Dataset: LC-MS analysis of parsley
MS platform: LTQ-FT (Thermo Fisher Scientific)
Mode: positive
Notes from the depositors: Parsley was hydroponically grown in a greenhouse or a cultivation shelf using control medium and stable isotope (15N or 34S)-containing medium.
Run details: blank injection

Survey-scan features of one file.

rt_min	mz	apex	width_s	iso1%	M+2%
101.00	670.7090	1.3e3	129	-	-
101.04	671.9607	2.2e3	209	-	-
101.04	327.2027	2.1e3	32	-	-
101.04	690.4467	2.1e3	51	55	-
101.08	442.0100	3.0e3	61	-	-
101.08	1343.8697	2.3e3	68	-	-
101.08	479.8495	2.1e3	222	-	-
101.08	519.1414	1.8e3	41	-	-
101.08	724.1491	1.7e3	34	-	-
101.08	356.4617	1.6e3	63	-	-
101.08	408.2611	1.4e3	37	-	-
101.08	592.5361	1.4e3	12	-	-
101.08	512.3089	1.3e3	64	-	-
101.08	536.8891	1.2e3	19	-	-
101.08	517.4680	1.2e3	53	-	-
101.08	830.6623	1.1e3	24	-	-
101.08	747.8618	1.0e3	56	-	-
101.12	480.4577	3.2e3	17	-	-
101.12	732.2468	2.8e3	39	-	-
101.12	263.2379	2.6e3	10	-	-
101.12	787.5869	2.6e3	80	-	-
101.12	409.2885	2.6e3	24	-	-
101.12	502.3052	2.4e3	29	-	-
101.12	1348.9046	2.1e3	22	-	-
101.12	595.5514	2.0e3	101	-	-
101.12	450.2218	1.6e3	81	-	-
101.12	422.2591	1.3e3	20	-	-
101.12	468.2825	1.2e3	49	-	-
101.16	646.6024	1.8e3	178	-	-
101.16	642.2147	1.5e3	15	-	-
101.16	1266.1502	1.4e3	52	-	-
101.21	552.4990	3.3e3	12	-	-
101.21	581.5759	3.2e3	17	-	-
101.21	690.6155	2.8e3	17	-	-
101.21	526.1912	2.7e3	20	-	-
101.21	723.1469	2.7e3	27	-	-
101.21	615.4909	2.5e3	22	-	-
101.21	703.1945	2.2e3	32	70	-
101.21	502.2754	1.9e3	15	-	-
101.21	609.5310	1.8e3	102	-	-
101.21	381.0403	1.6e3	40	-	-
101.21	301.2747	1.5e3	27	-	-
101.21	702.2377	1.3e3	29	-	-
101.21	703.1680	1.3e3	12	-	-
101.21	516.7248	1.2e3	17	-	-
101.25	409.2702	3.2e3	15	-	-
101.25	713.5800	3.2e3	66	-	-
101.25	518.8356	3.0e3	251	-	-
101.25	847.0612	3.0e3	235	-	-
101.25	642.5792	2.6e3	108	-	-
101.25	702.1862	2.6e3	44	-	-
101.25	1290.1894	2.2e3	68	-	-
101.25	561.6318	1.9e3	149	-	-
101.25	651.1492	1.8e3	39	-	-
101.25	1118.8609	1.6e3	92	-	-
101.25	702.1672	1.4e3	32	-	-
101.25	628.5024	1.3e3	22	-	-
101.25	454.2850	1.1e3	24	-	-
101.29	422.2921	2.7e3	17	-	-
101.29	1254.1740	2.0e3	73	-	-
101.29	378.2502	1.6e3	93	-	-
101.29	447.1189	1.5e3	27	-	-
101.29	472.2596	1.4e3	29	-	-
101.29	436.2564	1.3e3	32	-	-
101.29	825.5462	1.3e3	22	-	-
101.29	449.3787	1.2e3	81	-	-
101.29	654.5382	1.2e3	15	-	-
101.29	707.1737	1.2e3	17	-	-
101.29	1311.1376	1.1e3	22	-	-
101.29	521.2151	1.1e3	30	-	-
101.33	415.3078	3.1e3	88	-	-
101.33	489.3348	2.9e3	12	-	-
101.33	966.1134	2.5e3	217	-	-
101.33	965.9025	1.8e3	107	-	-
101.33	983.8611	1.8e3	37	-	-
101.33	520.3361	1.7e3	172	-	-
101.33	667.5174	1.6e3	20	-	-
101.33	480.1696	1.6e3	227	-	-
101.33	593.1611	1.5e3	15	-	-
101.33	450.7859	1.3e3	138	-	-
101.37	409.2810	3.1e3	17	-	-
101.37	720.5674	3.0e3	128	-	-
101.37	442.0230	2.9e3	12	-	-
101.37	381.0545	2.6e3	41	-	-
101.37	519.5847	2.3e3	196	-	-
101.37	1264.1437	2.1e3	54	-	-
101.37	551.2311	2.0e3	108	-	-
101.37	239.1496	1.9e3	52	-	-
101.37	526.2280	1.9e3	15	-	-
101.37	381.0586	1.8e3	12	-	-
101.37	954.8461	1.7e3	35	-	-
101.37	773.5086	1.5e3	113	-	-
101.37	963.5260	1.5e3	185	-	-
101.37	967.8119	1.4e3	44	-	-
101.37	550.4938	1.4e3	15	-	-
101.37	747.5703	1.3e3	12	-	-
101.37	686.6427	1.2e3	88	-	-
101.37	542.3199	1.0e3	52	-	-
101.41	663.0657	2.4e3	22	-	-
101.41	560.7566	2.0e3	212	-	-
